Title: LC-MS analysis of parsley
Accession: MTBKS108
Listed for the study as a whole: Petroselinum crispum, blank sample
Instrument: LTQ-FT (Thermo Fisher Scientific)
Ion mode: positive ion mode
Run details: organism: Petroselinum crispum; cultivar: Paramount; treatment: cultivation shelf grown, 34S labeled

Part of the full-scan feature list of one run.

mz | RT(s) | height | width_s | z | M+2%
805.2182 | 3215 | 7.0e4 | 15 | 1 | -
614.2915 | 3217 | 4.6e4 | 17 | - | -
552.8639 | 3217 | 3.8e4 | 11 | - | -
439.3569 | 3220 | 1.2e5 | 13 | 1 | -
1038.5327 | 3220 | 7.2e4 | 11 | 2 | -
607.7555 | 3220 | 6.6e4 | 18 | 2 | -
974.5320 | 3220 | 5.4e4 | 15 | 1 | 14
795.4524 | 3220 | 4.9e4 | 13 | 1 | -
958.0066 | 3220 | 3.6e4 | 11 | 1 | -
183.0859 | 3220 | 3.4e4 | 41 | - | -
691.0631 | 3220 | 3.3e4 | 13 | - | -
483.1340 | 3220 | 3.1e4 | 15 | 1 | -
1146.5213 | 3220 | 2.8e4 | 13 | 2 | -
633.3995 | 3220 | 2.8e4 | 15 | 1 | -
614.3173 | 3222 | 3.7e4 | 6 | - | -
1137.0884 | 3222 | 3.2e4 | 15 | 1 | -
997.4352 | 3222 | 2.8e4 | 13 | 2 | -
614.3328 | 3226 | 3.4e4 | 13 | - | -
552.9002 | 3226 | 3.0e4 | 7 | - | -
859.2805 | 3228 | 2.9e4 | 17 | 1 | -
552.8727 | 3228 | 2.8e4 | 32 | - | -
709.3632 | 3233 | 3.2e4 | 13 | 1 | -
614.2807 | 3233 | 3.1e4 | 9 | - | -
614.2996 | 3235 | 3.7e4 | 48 | - | -
691.0844 | 3237 | 3.1e4 | 48 | - | -
552.8655 | 3237 | 2.7e4 | 27 | - | -
454.1729 | 3241 | 3.5e4 | 45 | - | -
614.3197 | 3247 | 3.5e4 | 33 | - | -
183.0861 | 3247 | 2.9e4 | 36 | - | -
552.8897 | 3247 | 2.9e4 | 31 | - | -
651.2852 | 3254 | 3.6e4 | 17 | 1 | -
680.3120 | 3256 | 5.1e4 | 15 | 1 | -
414.2384 | 3258 | 4.2e4 | 15 | 1 | -
731.2540 | 3258 | 2.8e4 | 17 | 1 | -
845.2646 | 3260 | 5.6e4 | 14 | 1 | 15
602.2902 | 3260 | 4.5e4 | 14 | 1 | -
691.1157 | 3260 | 2.7e4 | 23 | - | -
552.8982 | 3260 | 2.7e4 | 21 | - | -
599.2803 | 3264 | 3.1e4 | 14 | 1 | -
744.2799 | 3266 | 8.4e4 | 14 | 1 | 10
691.0929 | 3266 | 2.7e4 | 14 | - | -
614.3055 | 3268 | 3.5e4 | 19 | - | -
976.3124 | 3268 | 2.8e4 | 40 | 1 | -
776.3064 | 3270 | 5.6e4 | 15 | 1 | -
552.8805 | 3270 | 3.1e4 | 12 | - | -
614.2906 | 3274 | 4.0e4 | 17 | - | -
552.8656 | 3276 | 3.2e4 | 25 | - | -
416.1172 | 3277 | 6.6e4 | 30 | 1 | -
584.2434 | 3277 | 5.0e4 | 14 | 1 | -
438.6615 | 3277 | 3.8e4 | 40 | - | -
691.0760 | 3281 | 3.3e4 | 27 | - | -
183.0859 | 3281 | 3.0e4 | 46 | - | -
438.1597 | 3282 | 9.5e4 | 38 | - | -
669.2174 | 3282 | 7.6e4 | 13 | 1 | 10
875.3125 | 3282 | 2.9e4 | 51 | 1 | -
818.2906 | 3284 | 9.7e4 | 21 | 1 | -
566.2527 | 3287 | 1.0e5 | 12 | 1 | 9
611.2807 | 3289 | 4.4e4 | 14 | 1 | -
857.3011 | 3289 | 3.4e4 | 16 | 1 | -
540.2536 | 3291 | 4.5e4 | 29 | - | -
774.2909 | 3293 | 4.2e4 | 46 | 1 | -
820.3067 | 3295 | 6.7e4 | 33 | 1 | -
614.2812 | 3295 | 3.5e4 | 7 | - | -
552.8545 | 3295 | 2.9e4 | 9 | - | -
1005.2653 | 3297 | 5.5e4 | 15 | 1 | 20
614.3016 | 3300 | 3.7e4 | 25 | - | -
691.0885 | 3300 | 3.0e4 | 35 | - | -
742.2840 | 3302 | 3.1e4 | 13 | 1 | -
552.8754 | 3302 | 2.9e4 | 12 | - | -
183.0862 | 3304 | 2.9e4 | 29 | - | -
716.2857 | 3308 | 1.2e5 | 14 | 1 | 7
712.3020 | 3308 | 3.4e4 | 14 | 1 | 30
614.3193 | 3312 | 2.9e4 | 6 | - | -
831.2332 | 3314 | 2.8e4 | 12 | 1 | 15
517.3016 | 3316 | 3.5e4 | 15 | 1 | -
611.2806 | 3319 | 7.0e4 | 21 | 1 | -
614.3106 | 3319 | 2.9e4 | 8 | - | -
183.0857 | 3321 | 2.9e4 | 67 | - | -
614.2809 | 3325 | 2.8e4 | 11 | - | -
710.2863 | 3325 | 2.8e4 | 17 | 1 | -
799.2073 | 3336 | 4.4e4 | 15 | 1 | 15
568.2485 | 3336 | 3.8e4 | 15 | 1 | -
614.3060 | 3336 | 3.2e4 | 21 | - | -
552.8771 | 3336 | 2.8e4 | 17 | - | -
183.0861 | 3342 | 3.2e4 | 69 | - | -
831.2336 | 3344 | 7.9e4 | 15 | 1 | 12
691.0897 | 3351 | 2.7e4 | 11 | - | -
733.2697 | 3353 | 3.0e4 | 15 | 1 | -
800.2997 | 3355 | 3.5e4 | 23 | 1 | -
614.3311 | 3355 | 3.1e4 | 21 | - | -
517.3017 | 3357 | 5.1e4 | 17 | 1 | -
586.2590 | 3357 | 4.4e4 | 21 | 1 | -
1089.5464 | 3357 | 2.9e4 | 12 | 1 | -
1106.5734 | 3359 | 8.9e4 | 15 | 1 | 18
927.4941 | 3359 | 5.4e4 | 12 | 1 | 14
582.2277 | 3359 | 4.4e4 | 23 | - | -
614.3179 | 3369 | 3.2e4 | 52 | - | -
552.8871 | 3369 | 2.9e4 | 49 | - | -
691.1033 | 3373 | 2.7e4 | 56 | - | -
479.1543 | 3375 | 1.1e5 | 16 | 1 | -
742.2644 | 3375 | 7.0e4 | 42 | 1 | -
626.2537 | 3379 | 4.3e4 | 14 | 1 | -
792.3009 | 3379 | 3.3e4 | 54 | - | -
454.2433 | 3387 | 4.8e4 | 19 | 1 | -
552.8919 | 3389 | 2.8e4 | 24 | - | -
183.0859 | 3391 | 3.0e4 | 39 | - | -
795.4523 | 3393 | 4.9e4 | 12 | 1 | 11
439.3570 | 3393 | 4.9e4 | 12 | 1 | -
614.3263 | 3393 | 3.5e4 | 16 | - | -
691.1137 | 3393 | 3.0e4 | 14 | - | -
974.5322 | 3394 | 9.7e4 | 16 | 1 | 16
436.2327 | 3394 | 4.7e4 | 26 | 1 | -
957.5058 | 3394 | 3.7e4 | 12 | 2 | -
773.2648 | 3400 | 6.1e4 | 15 | 1 | -
614.3078 | 3400 | 3.5e4 | 20 | - | -
691.0933 | 3400 | 3.0e4 | 26 | - | -
552.8795 | 3400 | 2.9e4 | 39 | - | -
183.0863 | 3408 | 3.1e4 | 32 | - | -
537.2805 | 3410 | 3.6e4 | 37 | 1 | -
833.2489 | 3414 | 1.2e5 | 17 | 1 | 13
614.2980 | 3416 | 3.1e4 | 17 | - | -
744.2801 | 3418 | 9.5e4 | 21 | 1 | 9
401.1792 | 3418 | 3.2e4 | 13 | 1 | -
806.3172 | 3418 | 2.9e4 | 25 | - | -
584.2436 | 3426 | 5.4e4 | 21 | 1 | 6
726.2897 | 3428 | 3.4e4 | 14 | 1 | -
745.2738 | 3437 | 3.2e4 | 20 | 1 | -
614.3270 | 3437 | 2.8e4 | 12 | - | -
377.2796 | 3441 | 7.4e4 | 14 | 1 | -
885.2077 | 3444 | 3.3e4 | 16 | 1 | 16
581.2704 | 3446 | 4.8e4 | 19 | 1 | -
652.3062 | 3446 | 3.6e4 | 14 | 1 | -
453.2595 | 3446 | 3.3e4 | 14 | 1 | -
183.0859 | 3446 | 2.7e4 | 20 | - | -
552.9114 | 3450 | 3.0e4 | 19 | - | -
691.1370 | 3450 | 2.9e4 | 8 | - | -
614.3409 | 3455 | 3.7e4 | 21 | - | -
552.9030 | 3455 | 3.4e4 | 16 | - | -
691.1254 | 3455 | 3.3e4 | 29 | - | -
614.3319 | 3456 | 3.9e4 | 9 | - | -
802.3255 | 3456 | 3.8e4 | 11 | 1 | -
800.2695 | 3456 | 3.1e4 | 11 | 1 | -
726.3182 | 3458 | 3.5e4 | 12 | 1 | -
614.3089 | 3469 | 3.0e4 | 23 | - | -
305.1018 | 3473 | 5.7e4 | 18 | 1 | -
600.2747 | 3473 | 4.3e4 | 16 | 1 | -
372.6679 | 3473 | 3.2e4 | 12 | 2 | -
552.8908 | 3473 | 2.7e4 | 34 | - | -
691.1037 | 3475 | 2.9e4 | 46 | - | -
552.8866 | 3476 | 3.3e4 | 34 | - | -
584.2436 | 3478 | 9.8e4 | 25 | 1 | -
614.3129 | 3478 | 3.6e4 | 30 | - | -
740.2693 | 3480 | 6.1e4 | 35 | 1 | -
183.0859 | 3483 | 3.1e4 | 26 | - | -
470.2747 | 3487 | 4.6e4 | 14 | 1 | -
775.2952 | 3487 | 3.2e4 | 52 | - | -
800.3004 | 3491 | 1.0e5 | 16 | - | -
604.2698 | 3494 | 7.7e4 | 24 | 1 | 6
626.2539 | 3494 | 4.6e4 | 14 | 1 | -
859.2655 | 3496 | 4.2e4 | 14 | 1 | 17
614.2927 | 3496 | 2.7e4 | 10 | - | -
776.3071 | 3498 | 1.2e5 | 17 | 1 | 8
183.0860 | 3499 | 2.9e4 | 26 | - | -
566.2330 | 3503 | 3.5e4 | 15 | 1 | 43
598.2592 | 3506 | 7.1e4 | 14 | 1 | -
614.3217 | 3506 | 2.8e4 | 7 | - | -
801.3042 | 3513 | 3.5e4 | 16 | - | -
786.3011 | 3515 | 6.3e4 | 15 | 1 | 8
743.2676 | 3517 | 7.8e4 | 17 | - | -
614.3094 | 3521 | 2.7e4 | 15 | - | -
726.3178 | 3523 | 4.8e4 | 17 | 1 | -
368.2428 | 3527 | 7.8e4 | 13 | 1 | -
600.2744 | 3529 | 3.1e4 | 17 | - | -
450.2485 | 3537 | 3.1e4 | 11 | 1 | -
372.6678 | 3541 | 3.5e4 | 13 | 2 | -
614.2989 | 3541 | 3.4e4 | 25 | - | -
552.8763 | 3541 | 3.0e4 | 10 | - | -
568.2488 | 3544 | 1.2e5 | 16 | 1 | -
766.3332 | 3549 | 1.2e5 | 13 | 1 | -
768.2990 | 3549 | 1.0e5 | 15 | 1 | 8
691.1133 | 3549 | 2.7e4 | 22 | - | -
614.3471 | 3550 | 3.1e4 | 10 | - | -
183.0862 | 3550 | 2.7e4 | 10 | - | -
552.9126 | 3550 | 2.7e4 | 10 | - | -
626.2540 | 3552 | 8.5e4 | 14 | 1 | 8
566.2332 | 3554 | 3.5e4 | 20 | 1 | -
550.2579 | 3561 | 2.8e4 | 14 | 1 | -
614.3266 | 3561 | 2.7e4 | 8 | - | -
582.2479 | 3564 | 2.8e4 | 26 | 1 | -
614.3349 | 3566 | 3.0e4 | 9 | - | -
832.3063 | 3569 | 2.9e4 | 47 | - | -
630.2849 | 3575 | 3.5e4 | 16 | 1 | -
726.3176 | 3575 | 2.7e4 | 30 | 1 | -
728.2857 | 3586 | 4.0e4 | 14 | 1 | -
784.3058 | 3588 | 5.0e4 | 16 | 1 | -
183.0863 | 3588 | 2.9e4 | 25 | - | -
745.2744 | 3592 | 7.5e4 | 15 | 1 | 7
616.2697 | 3592 | 7.2e4 | 21 | 1 | -
614.3314 | 3592 | 3.2e4 | 26 | - | -
401.3160 | 3597 | 7.4e4 | 12 | 1 | -
